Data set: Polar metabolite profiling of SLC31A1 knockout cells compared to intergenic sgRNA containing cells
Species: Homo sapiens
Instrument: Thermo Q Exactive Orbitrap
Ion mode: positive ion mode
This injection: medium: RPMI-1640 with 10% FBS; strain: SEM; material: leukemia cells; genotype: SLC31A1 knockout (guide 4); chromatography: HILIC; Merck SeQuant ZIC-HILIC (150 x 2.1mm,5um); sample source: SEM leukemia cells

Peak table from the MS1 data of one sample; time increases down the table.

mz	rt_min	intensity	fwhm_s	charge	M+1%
125.035	11.18	4.0e5	9	-	-
328.066	11.18	3.7e5	120	-	-
139.039	11.18	3.6e5	23	-	-
220.045	11.18	3.1e5	17	-	-
448.108	11.18	3.1e5	83	-	-
454.119	11.18	2.8e5	75	-	-
152.034	11.18	2.6e5	106	-	-
294.082	11.20	1.9e6	42	1	11
279.071	11.20	8.0e5	15	-	-
300.071	11.20	7.2e5	113	-	-
250.056	11.20	7.1e5	12	-	-
204.050	11.20	4.0e5	14	-	-
342.102	11.20	3.6e5	43	-	-
171.029	11.20	3.4e5	16	-	-
387.103	11.20	2.6e5	73	-	-
226.056	11.22	2.1e6	13	-	-
408.113	11.22	6.7e5	76	-	-
406.097	11.22	5.4e5	82	-	-
333.093	11.22	3.1e5	48	-	-
246.985	11.22	2.9e5	23	-	-
247.045	11.22	2.5e5	13	-	-
339.102	11.22	2.2e5	9	-	-
162.040	11.22	2.2e5	15	-	-
276.071	11.24	1.2e6	69	-	-
348.092	11.24	7.6e5	95	-	-
378.102	11.24	7.2e5	81	-	-
398.071	11.24	7.2e5	17	-	-
442.063	11.24	5.1e5	13	-	-
358.076	11.24	4.6e5	106	-	-
328.087	11.24	4.1e5	31	-	-
301.066	11.24	4.1e5	14	-	-
710.792	11.24	2.9e5	17	-	-
268.066	11.24	2.7e5	9	-	-
306.082	11.26	1.2e6	51	-	-
319.063	11.26	9.2e5	29	-	-
357.092	11.26	8.8e5	14	1	23
291.082	11.26	6.1e5	18	-	-
372.092	11.26	5.4e5	76	-	-
384.113	11.26	4.4e5	81	-	-
173.056	11.26	3.1e5	23	-	-
